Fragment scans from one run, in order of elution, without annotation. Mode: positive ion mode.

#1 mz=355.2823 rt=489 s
355.280 ... 1000
335.190 ... 112
117.074 ... 102
113.080 ... 64
95.016 ... 59
99.061 ... 47
121.091 ... 47
353.204 ... 46
317.179 ... 45
107.057 ... 37

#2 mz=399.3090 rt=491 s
399.309 ... 1000
175.017 ... 123
147.116 ... 76
397.200 ... 75
115.963 ... 70
343.229 ... 58
201.161 ... 55
303.264 ... 55
117.961 ... 53

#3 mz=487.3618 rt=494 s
487.361 ... 1000
485.111 ... 230
80.948 ... 50
240.938 ... 49

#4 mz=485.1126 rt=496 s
485.114 ... 1000
225.044 ... 69
80.947 ... 53
226.042 ... 52
482.816 ... 50
225.110 ... 48

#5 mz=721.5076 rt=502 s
721.507 ... 1000
721.409 ... 39

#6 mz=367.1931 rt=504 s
367.194 ... 1000
205.037 ... 90
169.054 ... 70
105.000 ... 64
223.046 ... 64
151.040 ... 56
183.035 ... 54
229.056 ... 51

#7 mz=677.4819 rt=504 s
677.481 ... 1000
350.258 ... 558
353.268 ... 403
350.756 ... 202
351.230 ... 161
231.142 ... 125
313.203 ... 76
240.149 ... 60
332.215 ... 51
112.027 ... 37
389.221 ... 35
675.435 ... 35
353.222 ... 35
387.244 ... 33

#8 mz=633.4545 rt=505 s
633.455 ... 1000
305.253 ... 24
353.268 ... 20
631.441 ... 17
189.123 ... 17
181.082 ... 17

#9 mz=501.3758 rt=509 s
501.377 ... 1000
343.190 ... 17
349.211 ... 16
80.949 ... 15
344.201 ... 15
498.287 ... 12
181.083 ... 11

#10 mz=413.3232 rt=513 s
413.323 ... 1000
337.204 ... 354
319.195 ... 245
338.204 ... 64
209.082 ... 63
223.096 ... 61
191.002 ... 57

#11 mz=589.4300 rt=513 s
589.430 ... 1000
558.019 ... 106
575.519 ... 100
97.101 ... 48
587.378 ... 40
95.085 ... 39
313.289 ... 37

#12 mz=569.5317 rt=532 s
569.533 ... 1000
317.251 ... 152
513.299 ... 67
318.251 ... 63
95.086 ... 59
85.104 ... 52
313.297 ... 51
551.519 ... 50
535.339 ... 50
117.040 ... 45
221.112 ... 43
184.887 ... 43
145.104 ... 42

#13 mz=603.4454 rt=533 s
603.445 ... 1000

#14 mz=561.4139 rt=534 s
559.419 ... 1000
559.129 ... 736
561.416 ... 629
242.852 ... 56
559.047 ... 48

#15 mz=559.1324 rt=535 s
559.131 ... 1000
225.043 ... 41
357.066 ... 40
557.381 ... 23
287.011 ... 21
300.064 ... 19
285.010 ... 17
299.069 ... 16
226.046 ... 16
267.120 ... 15
227.039 ... 15

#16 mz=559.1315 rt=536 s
559.130 ... 1000
223.062 ... 63
357.066 ... 54
301.064 ... 31
358.069 ... 30
225.062 ... 28
300.062 ... 27
355.072 ... 25
299.063 ... 22
285.011 ... 22
207.034 ... 19
184.889 ... 18
356.079 ... 16
227.047 ... 16

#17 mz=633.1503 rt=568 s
633.149 ... 1000
223.065 ... 80
357.065 ... 77
355.070 ... 71
301.061 ... 68
287.009 ... 61
371.096 ... 60
359.036 ... 45

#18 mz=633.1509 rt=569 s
633.150 ... 1000
357.071 ... 103
223.063 ... 51
301.064 ... 47
355.070 ... 40
285.012 ... 34
356.073 ... 33
286.012 ... 26
282.053 ... 25
225.058 ... 25
361.031 ... 24
299.064 ... 23
360.035 ... 21
224.065 ... 19

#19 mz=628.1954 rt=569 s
355.070 ... 1000
223.064 ... 581
299.063 ... 486
285.010 ... 389
356.071 ... 337
371.102 ... 231
357.070 ... 203
225.043 ... 198
359.030 ... 195
267.003 ... 145
224.065 ... 143
281.050 ... 129
286.011 ... 122
73.048 ... 111

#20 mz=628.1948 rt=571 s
355.069 ... 1000
223.064 ... 652
285.010 ... 459
299.063 ... 425
356.070 ... 377
359.029 ... 294
225.043 ... 220
281.048 ... 199
371.101 ... 198
357.069 ... 194
224.064 ... 165
266.999 ... 145
286.011 ... 135
300.065 ... 120

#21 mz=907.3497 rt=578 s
907.351 ... 1000

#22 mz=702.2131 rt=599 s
355.071 ... 1000
359.027 ... 432
223.065 ... 397
299.061 ... 378
356.074 ... 319
371.101 ... 237
285.009 ... 229
281.052 ... 213
341.022 ... 210
429.089 ... 190
357.068 ... 175
360.031 ... 154
300.062 ... 148
297.083 ... 107

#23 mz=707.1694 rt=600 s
707.169 ... 1000
357.067 ... 66
355.069 ... 64
301.059 ... 62
299.063 ... 50
225.062 ... 47
356.072 ... 44
361.027 ... 42
223.064 ... 41
358.070 ... 38
285.011 ... 37
224.061 ... 31
431.086 ... 29
359.031 ... 24

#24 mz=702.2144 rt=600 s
355.069 ... 1000
359.029 ... 566
299.062 ... 372
356.071 ... 360
223.064 ... 333
285.011 ... 332
371.103 ... 242
281.050 ... 201
357.069 ... 198
429.088 ... 187
361.027 ... 130
149.044 ... 127
430.093 ... 117
225.043 ... 117

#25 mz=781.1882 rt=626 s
781.187 ... 1000
357.068 ... 137
299.062 ... 102
355.073 ... 94
356.070 ... 79
372.103 ... 75
223.063 ... 70
373.102 ... 59
361.028 ... 51
359.027 ... 48
341.019 ... 39
358.070 ... 38
285.011 ... 38
284.815 ... 34

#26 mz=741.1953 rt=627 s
299.062 ... 1000
359.029 ... 530
149.045 ... 361
281.051 ... 349
341.019 ... 325
415.034 ... 323
167.055 ... 319
239.094 ... 300
300.064 ... 265
360.033 ... 223
355.070 ... 217
344.978 ... 188
225.043 ... 187
282.049 ... 160

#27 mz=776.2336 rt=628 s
355.070 ... 1000
359.030 ... 505
299.063 ... 412
356.072 ... 370
371.101 ... 308
223.064 ... 301
429.090 ... 283
357.069 ... 246
285.010 ... 219
360.032 ... 162
341.020 ... 160
445.119 ... 140
281.053 ... 136
297.083 ... 120

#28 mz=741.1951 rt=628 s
299.062 ... 1000
359.027 ... 582
149.045 ... 387
281.051 ... 345
300.064 ... 304
167.056 ... 281
341.019 ... 262
415.035 ... 240
239.096 ... 221
344.983 ... 218
355.069 ... 203
360.027 ... 174
285.014 ... 173
361.024 ... 169

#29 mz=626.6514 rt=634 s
623.032 ... 1000
624.036 ... 786
541.008 ... 146
625.036 ... 79
190.902 ... 78
622.034 ... 73
478.992 ... 72
477.997 ... 67
355.075 ... 60
393.975 ... 50
479.993 ... 48
559.017 ... 46
560.026 ... 42
299.065 ... 41

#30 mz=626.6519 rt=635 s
623.033 ... 1000
624.034 ... 873
541.011 ... 195
559.017 ... 118
355.078 ... 105
190.903 ... 91
540.008 ... 79
625.037 ... 79
299.061 ... 70
477.986 ... 66
476.995 ... 64
331.955 ... 58
184.886 ... 56
478.986 ... 50

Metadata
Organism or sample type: Homo sapiens
Acquired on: maXis
Run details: mdd onset: Before HIV; material: blood plasma; clinical group: HIV+, Lifetime MDD
Dataset: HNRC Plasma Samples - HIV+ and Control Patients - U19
